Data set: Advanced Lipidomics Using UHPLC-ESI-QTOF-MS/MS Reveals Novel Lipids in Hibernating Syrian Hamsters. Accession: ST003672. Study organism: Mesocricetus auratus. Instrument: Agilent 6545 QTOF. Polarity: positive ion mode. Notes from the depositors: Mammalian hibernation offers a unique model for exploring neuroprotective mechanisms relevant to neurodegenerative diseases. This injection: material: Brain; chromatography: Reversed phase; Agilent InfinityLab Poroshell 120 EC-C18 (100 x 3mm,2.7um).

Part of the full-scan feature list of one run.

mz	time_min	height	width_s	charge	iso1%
845.678	12.05	1.1e3	8	-	-
781.667	12.05	1.1e3	20	-	-
865.724	12.05	8.4e2	5	1	76
608.607	12.05	8.2e2	17	-	-
585.445	12.05	7.9e2	29	-	-
807.688	12.05	5.4e2	15	-	-
665.618	12.05	4.9e2	20	-	-
597.577	12.05	4.4e2	21	-	-
242.284	12.05	4.1e2	13	-	-
723.679	12.08	1.2e3	6	-	-
724.689	12.08	1.0e3	6	-	-
104.107	12.08	9.5e2	8	-	-
623.570	12.08	8.6e2	14	-	-
868.603	12.08	6.4e2	37	-	-
415.274	12.08	5.1e2	28	-	-
525.498	12.08	4.7e2	35	-	-
580.578	12.08	4.5e2	10	-	-
854.649	12.10	1.8e3	6	-	-
537.395	12.10	1.6e3	18	1	47
593.597	12.10	1.5e3	7	1	50
697.651	12.10	1.3e3	29	-	-
343.295	12.10	8.0e2	22	-	-
664.589	12.10	6.3e2	8	-	-
517.421	12.10	6.2e2	35	-	-
463.316	12.10	4.8e2	27	-	-
444.308	12.10	4.0e2	22	-	-
746.566	12.10	3.9e2	13	-	-
782.596	12.12	1.4e3	6	-	-
872.643	12.12	1.2e3	14	-	-
935.652	12.12	9.8e2	7	-	-
867.737	12.12	5.8e2	19	-	-
799.248	12.12	5.3e2	13	-	-
401.347	12.12	4.5e2	80	-	-
846.622	12.15	1.3e3	26	1	57
831.668	12.15	1.3e3	7	-	-
856.679	12.15	1.1e3	6	1	52
801.674	12.15	1.0e3	11	-	-
534.442	12.15	5.6e2	33	-	-
681.613	12.17	7.1e2	7	-	-
615.571	12.17	5.6e2	7	-	-
367.335	12.17	5.5e2	43	-	-
896.766	12.17	5.1e2	8	-	-
392.288	12.17	4.3e2	39	-	-
754.669	12.17	3.9e2	10	-	-
795.685	12.20	1.5e3	8	1	36
553.529	12.20	1.0e3	35	-	-
671.558	12.20	9.3e2	7	-	-
163.968	12.20	9.1e2	54	-	-
599.574	12.20	8.6e2	7	-	-
551.542	12.20	8.4e2	15	-	-
667.603	12.20	7.4e2	16	-	-
563.542	12.20	4.7e2	6	-	-
629.548	12.22	6.2e2	6	-	-
890.585	12.22	3.9e2	23	-	-
776.652	12.24	1.2e3	7	1	70
824.711	12.24	9.8e2	18	-	-
841.719	12.24	9.3e2	8	-	-
656.583	12.24	7.1e2	8	-	-
856.722	12.24	6.5e2	7	-	-
669.656	12.24	5.2e2	12	-	-
674.622	12.24	4.2e2	10	-	-
879.818	12.26	1.6e3	6	1	26
772.621	12.26	1.3e3	7	1	44
842.712	12.26	1.2e3	7	-	-
697.612	12.26	1.1e3	13	1	44
1090.846	12.26	9.6e2	9	-	-
398.231	12.26	4.1e2	10	-	-
739.634	12.29	7.4e2	17	-	-
819.667	12.29	7.0e2	7	-	-
840.716	12.29	5.7e2	15	-	-
327.201	12.29	5.2e2	31	-	-
827.672	12.29	3.8e2	13	-	-
902.731	12.31	1.5e3	6	1	59
672.627	12.31	1.2e3	6	-	-
866.660	12.31	1.1e3	6	1	52
928.746	12.31	7.0e2	7	-	-
568.563	12.31	6.6e2	10	-	-
809.697	12.31	6.4e2	20	-	-
1006.782	12.33	1.6e3	6	-	-
1064.835	12.33	1.5e3	6	-	-
624.616	12.33	1.5e3	31	1	33
589.530	12.33	1.4e3	16	1	30
556.442	12.33	1.3e3	416	-	-
684.626	12.33	5.4e2	5	-	-
776.573	12.33	4.6e2	9	-	-
178.133	12.33	3.8e2	12	-	-
982.783	12.36	9.2e2	3	-	-
1032.795	12.36	8.2e2	7	-	-
1066.847	12.36	6.3e2	5	-	-
636.634	12.36	5.4e2	9	-	-
658.610	12.36	5.3e2	5	-	-
724.688	12.36	4.8e2	8	-	-
991.936	12.36	4.6e2	11	-	-
698.662	12.36	3.9e2	6	-	-
879.708	12.38	8.8e2	11	-	-
830.600	12.38	8.5e2	4	1	54
838.732	12.38	7.5e2	18	-	-
726.709	12.38	6.0e2	6	-	-
165.965	12.38	5.3e2	41	-	-
1041.838	12.38	5.1e2	3	-	-
